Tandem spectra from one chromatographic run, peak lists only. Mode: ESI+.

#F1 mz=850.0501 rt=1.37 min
84.027: 5; 109.999: 5; 125.997: 7; 151.008: 9; 172.000: 7; 175.988: 13; 230.928: 8; 233.976: 5; 243.938: 10; 245.937: 8; 258.988: 7; 288.010: 6; 319.943: 13; 328.971: 9; 339.935: 8; 357.950: 5; 359.954: 10; 431.937: 7; 451.951: 11; 452.931: 6; 477.861: 5; 515.966: 6; 563.967: 10; 564.298: 6; 655.967: 7; 675.973: 15; 808.000: 100; 809.022: 20

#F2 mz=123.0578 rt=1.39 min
80.052: 75; 96.048: 24; 99.009: 7; 105.051: 9; 123.060: 100

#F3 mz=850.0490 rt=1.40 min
90.020: 9; 102.982: 6; 169.106: 5; 173.993: 8; 175.992: 8; 182.972: 5; 194.006: 6; 233.976: 5; 243.951: 7; 245.939: 28; 246.919: 8; 248.918: 8; 257.938: 6; 266.933: 11; 292.924: 6; 299.931: 7; 319.932: 9; 339.937: 8; 342.950: 7; 492.945: 5; 498.250: 5; 543.971: 8; 563.969: 9; 580.410: 5; 675.939: 5; 675.980: 20; 808.001: 100; 808.997: 21

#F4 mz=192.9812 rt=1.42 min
74.956: 14; 82.077: 12; 84.943: 27; 84.961: 50; 85.028: 18; 86.100: 20; 90.950: 21; 107.959: 7; 108.957: 12; 109.906: 14; 118.946: 10; 119.008: 12; 120.083: 12; 123.967: 100; 125.971: 13; 128.967: 10; 133.965: 13; 134.976: 14; 135.047: 49; 136.958: 21; 145.968: 13; 147.004: 15; 150.974: 12; 153.963: 17; 158.989: 15; 163.895: 11; 176.079: 16

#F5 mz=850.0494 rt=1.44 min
95.013: 5; 173.002: 6; 175.996: 6; 182.971: 7; 201.965: 5; 210.925: 9; 245.950: 12; 246.915: 7; 256.970: 6; 263.952: 6; 276.977: 7; 289.949: 5; 319.951: 7; 341.895: 5; 409.366: 5; 451.957: 6; 471.968: 10; 543.941: 8; 543.968: 8; 595.004: 5; 675.679: 5; 675.983: 23; 676.984: 7; 693.991: 6; 807.999: 100; 808.059: 7; 809.011: 25; 809.998: 6

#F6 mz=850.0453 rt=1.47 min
94.928: 5; 129.992: 5; 175.994: 7; 185.952: 9; 188.987: 5; 212.922: 5; 243.947: 9; 245.939: 16; 247.927: 7; 248.921: 6; 268.854: 5; 299.929: 9; 300.924: 5; 317.921: 5; 319.932: 8; 320.918: 6; 328.973: 5; 359.945: 9; 431.945: 6; 471.958: 6; 474.953: 5; 520.036: 5; 543.959: 10; 675.981: 15; 694.001: 5; 807.998: 100; 809.000: 8; 850.047: 13

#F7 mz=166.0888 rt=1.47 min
77.038: 3; 79.058: 11; 84.962: 23; 93.067: 4; 95.051: 6; 97.011: 4; 98.952: 5; 103.057: 49; 105.047: 8; 108.960: 6; 120.083: 100; 120.983: 3; 121.088: 7; 139.016: 3

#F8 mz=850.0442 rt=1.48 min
90.020: 5; 97.105: 4; 155.983: 5; 175.989: 4; 192.003: 7; 233.982: 5; 245.937: 26; 248.915: 8; 263.953: 5; 264.932: 5; 266.927: 7; 271.918: 4; 277.973: 5; 299.928: 4; 317.941: 16; 319.937: 7; 359.957: 8; 429.965: 4; 431.952: 5; 451.957: 10; 452.933: 9; 543.947: 7; 654.831: 4; 675.974: 18; 693.998: 6; 807.999: 100; 808.994: 14; 850.046: 14

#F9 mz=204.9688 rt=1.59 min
89.909: 6; 90.951: 8; 91.057: 26; 91.960: 10; 97.974: 13; 109.067: 13; 115.057: 22; 117.061: 25; 118.069: 90; 118.944: 13; 130.066: 6; 132.085: 57; 136.954: 16; 142.067: 24; 143.073: 41; 144.084: 34; 146.063: 100; 147.064: 32; 148.078: 7; 150.967: 6; 153.957: 11; 154.967: 11; 160.081: 7; 161.027: 8; 170.064: 10; 171.071: 6; 188.074: 77; 201.988: 6

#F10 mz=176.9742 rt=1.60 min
78.999: 28; 84.960: 22; 88.996: 13; 89.941: 21; 90.952: 100; 91.056: 14; 97.010: 51; 98.965: 12; 107.953: 22; 108.961: 30; 109.962: 12; 113.966: 13; 114.977: 19; 116.986: 12; 117.919: 18; 120.983: 15; 125.008: 28; 125.962: 13; 128.950: 14; 130.930: 13; 131.978: 24; 132.962: 22; 135.945: 19; 136.956: 28; 139.020: 13; 146.960: 38; 153.959: 32; 167.016: 12

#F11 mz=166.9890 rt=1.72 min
77.042: 6; 84.963: 100; 90.951: 7; 94.033: 8; 97.009: 7; 98.098: 8; 102.046: 4; 102.971: 29; 103.057: 12; 120.084: 58; 120.980: 10; 121.085: 5; 121.970: 18; 124.096: 5; 126.939: 4; 138.962: 6; 138.992: 11; 141.974: 7; 143.998: 4; 148.070: 6; 149.079: 5; 162.964: 7

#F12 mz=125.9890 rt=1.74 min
77.041: 8; 84.961: 100; 97.008: 11; 102.973: 18; 103.976: 4; 120.982: 33; 122.993: 8

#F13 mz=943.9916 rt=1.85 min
177.130: 12; 279.077: 9; 321.806: 11; 321.883: 9; 351.926: 8; 430.874: 8; 453.884: 11; 489.659: 10; 490.720: 13; 494.658: 6; 494.686: 9; 515.761: 8; 558.687: 13; 560.887: 7; 617.567: 12; 669.981: 5; 698.921: 12; 741.388: 9; 943.988: 100

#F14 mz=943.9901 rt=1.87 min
123.971: 14; 130.068: 10; 186.989: 9; 209.977: 8; 249.011: 7; 313.927: 10; 389.915: 11; 410.832: 10; 421.258: 12; 474.846: 16; 543.074: 9; 622.725: 6; 630.703: 10; 635.101: 14; 666.866: 8; 723.750: 8; 733.130: 10; 742.585: 13; 743.535: 6; 859.469: 13; 902.016: 11; 917.760: 6; 923.439: 7; 943.984: 100

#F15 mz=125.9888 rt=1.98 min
80.997: 9; 84.963: 100; 97.007: 6; 99.008: 7; 102.973: 19; 120.985: 29

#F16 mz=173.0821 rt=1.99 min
84.963: 100; 86.943: 9; 89.911: 11; 90.949: 8; 98.062: 11; 102.970: 15; 105.003: 5; 115.011: 10; 118.944: 11; 127.001: 10; 128.954: 18; 146.970: 8; 150.974: 12; 167.953: 19; 173.083: 32

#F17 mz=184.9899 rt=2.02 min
74.957: 14; 90.950: 33; 91.056: 10; 91.953: 12; 92.949: 13; 93.959: 27; 97.973: 16; 98.975: 35; 100.945: 16; 106.965: 10; 108.959: 16; 111.970: 19; 113.964: 11; 116.974: 100; 117.980: 20; 118.069: 15; 118.955: 17; 120.980: 41; 126.095: 16; 131.980: 24; 132.975: 16; 136.956: 29; 143.078: 13; 149.990: 10; 153.963: 14; 155.965: 10; 158.023: 16; 174.985: 9

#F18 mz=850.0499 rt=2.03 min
100.000: 5; 128.014: 5; 146.990: 5; 171.993: 6; 176.003: 5; 182.970: 5; 183.952: 5; 232.924: 6; 245.940: 18; 246.927: 5; 256.965: 5; 264.931: 6; 299.928: 11; 320.917: 5; 340.930: 6; 364.843: 5; 373.006: 6; 454.932: 6; 511.894: 6; 513.964: 6; 563.959: 10; 583.986: 6; 655.998: 5; 675.984: 17; 693.985: 6; 808.002: 100; 808.997: 27; 850.052: 7

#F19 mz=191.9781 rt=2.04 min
77.042: 12; 84.962: 12; 90.905: 8; 100.993: 11; 106.963: 16; 108.961: 15; 115.056: 11; 116.955: 8; 118.941: 17; 118.965: 28; 122.973: 9; 123.968: 100; 126.944: 10; 129.077: 9; 136.956: 10; 136.987: 6; 138.902: 8; 154.965: 10; 164.983: 8; 165.010: 9; 173.985: 7; 185.016: 11

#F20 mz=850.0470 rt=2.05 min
149.946: 6; 155.000: 7; 212.917: 5; 233.981: 6; 237.974: 6; 243.937: 7; 245.936: 17; 246.922: 11; 266.926: 7; 317.949: 7; 320.921: 7; 328.964: 5; 342.924: 5; 360.946: 6; 387.942: 5; 411.942: 7; 431.937: 10; 451.962: 6; 457.946: 5; 461.992: 7; 543.971: 6; 563.936: 6; 563.969: 5; 635.976: 6; 642.982: 5; 675.987: 25; 808.000: 100; 808.991: 9

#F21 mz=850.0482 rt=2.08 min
185.955: 5; 212.911: 6; 245.935: 20; 248.915: 10; 254.973: 6; 274.987: 6; 299.932: 10; 319.938: 9; 334.850: 6; 336.925: 7; 337.949: 8; 342.953: 6; 357.953: 8; 389.943: 6; 442.001: 7; 450.897: 6; 471.951: 5; 523.966: 7; 543.951: 14; 563.977: 8; 636.843: 5; 656.974: 14; 676.003: 17; 695.994: 11; 807.997: 100; 808.940: 6; 809.008: 17; 850.039: 13

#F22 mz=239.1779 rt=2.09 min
81.071: 51; 84.047: 9; 84.083: 17; 95.088: 8; 102.959: 9; 107.052: 14; 112.041: 10; 116.949: 8; 120.981: 8; 123.119: 100; 125.135: 9; 130.051: 12; 138.092: 9; 148.077: 12; 154.965: 9; 162.917: 10; 163.905: 10; 166.088: 98; 181.954: 10; 188.928: 8; 188.943: 10; 193.030: 8; 211.967: 8; 217.939: 10; 226.892: 8; 230.916: 9; 234.068: 10; 239.178: 62

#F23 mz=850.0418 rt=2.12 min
92.033: 17; 173.985: 8; 175.987: 27; 227.925: 9; 234.969: 14; 236.966: 7; 243.949: 9; 244.930: 9; 245.942: 26; 246.917: 13; 264.932: 10; 274.970: 7; 288.010: 15; 299.923: 15; 311.021: 6; 315.928: 7; 317.941: 13; 318.916: 7; 328.970: 14; 359.946: 11; 431.958: 14; 543.959: 16; 564.976: 7; 583.979: 6; 649.150: 8; 675.974: 11; 807.999: 100; 809.003: 22

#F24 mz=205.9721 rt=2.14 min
78.954: 10; 79.056: 19; 90.951: 42; 91.056: 20; 108.963: 35; 113.964: 25; 115.055: 39; 117.060: 15; 118.067: 100; 118.943: 27; 119.089: 12; 130.058: 32; 132.088: 18; 134.907: 11; 136.955: 28; 143.073: 40; 144.083: 23; 146.061: 35; 149.965: 12; 153.961: 11; 156.998: 14; 159.093: 10; 160.957: 15; 161.044: 10; 171.057: 10; 180.055: 10; 181.955: 23; 188.071: 34

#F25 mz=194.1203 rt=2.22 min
79.057: 27; 84.965: 20; 90.954: 17; 93.046: 13; 93.068: 10; 95.051: 9; 107.050: 100; 107.963: 43; 109.962: 9; 116.111: 9; 117.962: 8; 118.973: 6; 121.969: 7; 124.021: 9; 132.050: 12; 133.010: 8; 134.947: 10; 135.021: 10; 135.048: 92; 136.049: 12; 138.990: 7; 145.063: 8; 148.943: 6; 152.983: 6; 157.970: 10; 179.957: 10; 188.917: 9; 194.123: 22

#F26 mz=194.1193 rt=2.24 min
79.057: 7; 82.051: 4; 86.095: 4; 95.051: 4; 103.974: 3; 105.048: 9; 106.068: 3; 107.052: 54; 107.968: 5; 113.965: 3; 116.966: 4; 134.974: 3; 135.046: 100; 136.054: 7; 146.973: 3; 164.979: 3; 169.116: 5; 170.916: 5; 175.117: 3; 188.927: 6; 194.119: 39

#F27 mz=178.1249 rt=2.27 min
84.963: 4; 91.057: 100; 119.051: 38; 178.124: 21

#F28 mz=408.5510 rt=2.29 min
81.049: 6; 82.054: 7; 83.063: 37; 84.047: 52; 84.084: 49; 85.088: 7; 86.101: 10; 88.041: 5; 93.047: 29; 95.063: 14; 110.074: 100; 112.088: 15; 115.091: 9; 116.073: 11; 121.081: 6; 129.106: 12; 130.097: 7; 131.084: 7; 139.095: 6; 154.104: 6; 155.083: 6; 155.118: 7; 158.098: 12; 191.123: 6; 211.155: 9; 226.123: 5; 237.131: 14; 359.245: 5

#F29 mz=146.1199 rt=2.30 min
79.004: 6; 83.088: 7; 84.047: 9; 84.086: 7; 86.100: 100; 95.020: 6; 97.009: 11; 97.972: 10; 108.962: 9; 117.060: 4; 119.010: 8; 121.969: 49; 122.024: 13; 122.971: 7; 123.026: 6; 123.968: 14; 131.082: 9; 134.999: 7

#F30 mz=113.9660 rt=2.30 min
90.951: 100; 91.951: 5; 95.052: 14; 100.946: 12; 106.962: 8; 108.962: 37

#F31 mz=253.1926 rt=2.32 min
79.059: 10; 81.072: 28; 82.067: 10; 83.052: 4; 84.083: 42; 85.087: 5; 91.058: 4; 93.049: 6; 95.088: 16; 96.089: 4; 98.063: 5; 108.096: 4; 109.104: 4; 110.072: 10; 114.055: 8; 120.089: 5; 121.041: 10; 123.119: 64; 124.118: 9; 134.099: 5; 139.053: 11; 147.112: 4; 152.111: 7; 162.095: 6; 180.104: 100; 181.108: 16; 236.175: 4; 253.193: 41

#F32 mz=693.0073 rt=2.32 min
84.047: 56; 84.083: 30; 86.062: 16; 86.099: 100; 101.073: 31; 110.073: 50; 112.088: 18; 113.075: 15; 115.091: 25; 127.052: 15; 129.068: 27; 129.106: 42; 130.102: 14; 131.081: 28; 136.083: 13; 139.052: 20; 141.069: 33; 143.083: 18; 145.064: 34; 158.093: 18; 159.077: 24; 170.098: 16; 175.122: 18; 186.091: 18; 202.085: 14; 212.108: 20; 228.136: 24; 344.204: 13

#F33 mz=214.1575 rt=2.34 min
79.058: 8; 81.035: 4; 81.074: 7; 82.031: 7; 82.068: 8; 84.083: 12; 91.058: 24; 93.073: 9; 94.075: 5; 95.052: 7; 95.088: 10; 98.101: 4; 105.046: 9; 107.087: 4; 108.062: 4; 108.083: 9; 109.105: 17; 110.075: 9; 110.099: 5; 110.113: 4; 119.088: 5; 130.097: 5; 137.097: 8; 137.122: 5; 154.126: 100; 155.130: 4; 171.149: 26; 197.126: 4

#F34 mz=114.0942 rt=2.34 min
79.059: 17; 90.951: 79; 95.038: 8; 96.084: 4; 97.067: 18; 100.010: 8; 100.945: 29; 108.960: 59; 114.093: 100

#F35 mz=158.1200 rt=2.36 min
79.057: 18; 81.073: 21; 91.058: 4; 93.072: 14; 94.077: 3; 95.088: 100; 96.091: 4; 97.066: 6; 105.047: 4; 141.095: 7

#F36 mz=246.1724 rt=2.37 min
79.056: 4; 81.076: 4; 84.046: 3; 84.085: 11; 85.032: 100; 86.034: 4; 86.099: 27; 92.061: 5; 93.073: 5; 95.092: 7; 97.102: 9; 107.079: 4; 108.071: 16; 109.067: 4; 111.047: 4; 124.088: 6; 135.061: 4; 137.077: 3; 156.068: 4; 170.115: 3; 175.077: 5; 187.105: 4; 205.057: 6; 210.113: 4; 212.167: 3; 222.139: 3; 228.129: 3; 246.175: 13

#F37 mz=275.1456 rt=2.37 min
79.057: 14; 81.073: 100; 82.072: 9; 84.083: 29; 86.102: 9; 93.073: 16; 95.087: 42; 96.090: 18; 97.014: 10; 107.089: 10; 108.095: 11; 109.066: 12; 111.083: 12; 118.089: 8; 123.119: 72; 124.119: 12; 132.078: 9; 133.108: 9; 139.010: 8; 142.063: 13; 145.036: 8; 145.991: 9; 151.057: 9; 194.117: 13; 212.114: 19; 267.700: 9; 273.197: 10; 275.143: 49

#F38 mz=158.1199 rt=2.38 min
79.057: 10; 81.072: 19; 91.057: 4; 93.072: 13; 95.088: 100; 96.092: 6; 97.066: 5; 141.093: 5

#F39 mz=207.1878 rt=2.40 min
79.056: 13; 80.053: 30; 81.072: 8; 82.068: 10; 83.088: 13; 93.074: 12; 95.050: 9; 104.061: 7; 106.980: 8; 109.993: 6; 117.074: 31; 119.074: 22; 121.088: 7; 123.122: 10; 132.082: 8; 134.061: 7; 134.099: 93; 140.150: 18; 149.963: 7; 171.122: 9; 174.050: 8; 189.071: 9; 190.159: 11; 191.063: 7; 191.129: 10; 198.081: 12; 201.049: 8; 207.188: 100

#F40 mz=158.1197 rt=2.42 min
79.057: 7; 81.074: 12; 84.082: 5; 91.059: 5; 93.076: 9; 95.089: 100; 97.067: 18; 105.071: 4; 106.999: 4; 115.045: 4; 118.071: 3; 123.088: 3; 139.120: 3; 141.087: 3

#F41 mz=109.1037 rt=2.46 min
79.056: 52; 81.073: 91; 82.077: 24; 87.006: 35; 91.060: 17; 94.023: 14; 94.047: 8; 95.012: 17; 95.051: 22; 107.088: 24; 109.102: 100

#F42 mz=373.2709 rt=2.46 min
79.057: 25; 81.073: 30; 83.051: 7; 83.089: 19; 86.062: 8; 93.072: 27; 95.088: 12; 97.067: 16; 97.103: 26; 100.078: 8; 107.089: 11; 109.104: 45; 121.103: 49; 125.098: 9; 138.130: 14; 139.114: 21; 149.098: 7; 155.110: 22; 156.140: 21; 166.125: 7; 167.114: 7; 170.121: 21; 172.136: 8; 173.120: 17; 184.136: 100; 185.138: 13; 187.135: 8; 202.146: 20

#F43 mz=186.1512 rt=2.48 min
79.057: 23; 81.073: 100; 82.077: 6; 83.089: 6; 85.068: 4; 91.057: 4; 93.073: 3; 95.089: 7; 109.104: 3; 123.119: 13; 133.103: 5; 169.125: 9; 186.151: 3

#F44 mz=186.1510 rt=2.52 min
79.057: 24; 81.072: 100; 82.076: 7; 91.057: 4; 95.088: 11; 123.120: 11; 133.104: 4; 169.125: 9; 186.151: 7

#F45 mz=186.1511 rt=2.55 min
79.057: 13; 81.073: 100; 82.075: 4; 83.087: 4; 91.057: 5; 109.103: 4; 123.120: 18; 169.123: 7

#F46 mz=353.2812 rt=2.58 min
79.057: 16; 81.073: 28; 83.088: 5; 84.084: 6; 91.057: 7; 93.072: 13; 95.088: 31; 105.073: 5; 107.088: 6; 109.103: 11; 119.087: 7; 135.119: 4; 136.114: 4; 137.097: 4; 154.126: 66; 155.130: 7; 168.141: 38; 169.145: 5; 171.151: 27; 182.156: 100; 183.162: 8; 185.168: 10; 196.171: 15; 199.183: 18; 200.186: 4; 213.198: 4; 336.250: 4; 353.283: 20

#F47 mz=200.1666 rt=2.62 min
79.057: 28; 80.064: 5; 81.073: 81; 82.077: 6; 83.088: 11; 85.068: 7; 91.057: 13; 93.073: 31; 95.088: 100; 96.091: 11; 105.048: 8; 105.072: 5; 109.107: 5; 119.087: 7; 121.106: 5; 137.135: 4; 147.123: 5; 165.131: 8; 182.158: 5; 183.138: 14; 200.168: 9

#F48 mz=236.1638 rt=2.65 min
77.041: 6; 79.057: 10; 81.072: 8; 91.059: 11; 93.072: 9; 95.053: 6; 95.087: 12; 105.074: 7; 106.077: 12; 114.127: 7; 121.095: 6; 122.098: 12; 123.083: 12; 131.088: 7; 133.066: 6; 136.040: 7; 137.060: 7; 142.080: 6; 147.012: 9; 151.985: 8; 152.092: 7; 161.066: 6; 175.113: 7; 177.012: 7; 194.113: 7; 196.177: 7; 202.033: 9; 236.163: 100

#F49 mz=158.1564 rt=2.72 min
81.072: 5; 83.052: 6; 88.078: 19; 92.074: 6; 92.946: 7; 95.089: 5; 102.097: 13; 115.968: 6; 116.066: 6; 132.084: 5; 158.157: 100

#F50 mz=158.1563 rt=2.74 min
74.954: 7; 79.056: 10; 81.036: 8; 88.079: 65; 91.056: 7; 93.072: 11; 95.088: 32; 97.009: 9; 102.093: 24; 105.046: 11; 110.963: 9; 115.033: 10; 115.980: 18; 116.111: 6; 135.987: 9; 139.925: 7; 142.062: 10; 144.098: 10; 158.156: 100

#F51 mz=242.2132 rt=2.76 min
79.059: 36; 81.073: 100; 82.076: 9; 83.054: 5; 83.088: 8; 91.056: 11; 93.073: 23; 95.051: 9; 95.089: 85; 96.092: 23; 97.103: 5; 107.090: 13; 109.103: 40; 121.103: 21; 123.121: 5; 133.105: 6; 139.111: 5; 147.121: 8; 148.993: 5; 149.107: 5; 151.116: 6; 165.129: 4; 170.096: 5; 189.166: 21; 207.179: 11; 225.186: 12; 226.181: 6; 242.215: 37

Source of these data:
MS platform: maXis
Study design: Mice were infected with Leishmania major in the footpad, and infected and uninfected footpad tissue was collected to profile host metabolite changes in cutaneous leishmaniasis. Tissue was extracted with aqueous and organic solvents and analysed by untargeted LC-MS/MS.
This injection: run type: pooled QC
Project: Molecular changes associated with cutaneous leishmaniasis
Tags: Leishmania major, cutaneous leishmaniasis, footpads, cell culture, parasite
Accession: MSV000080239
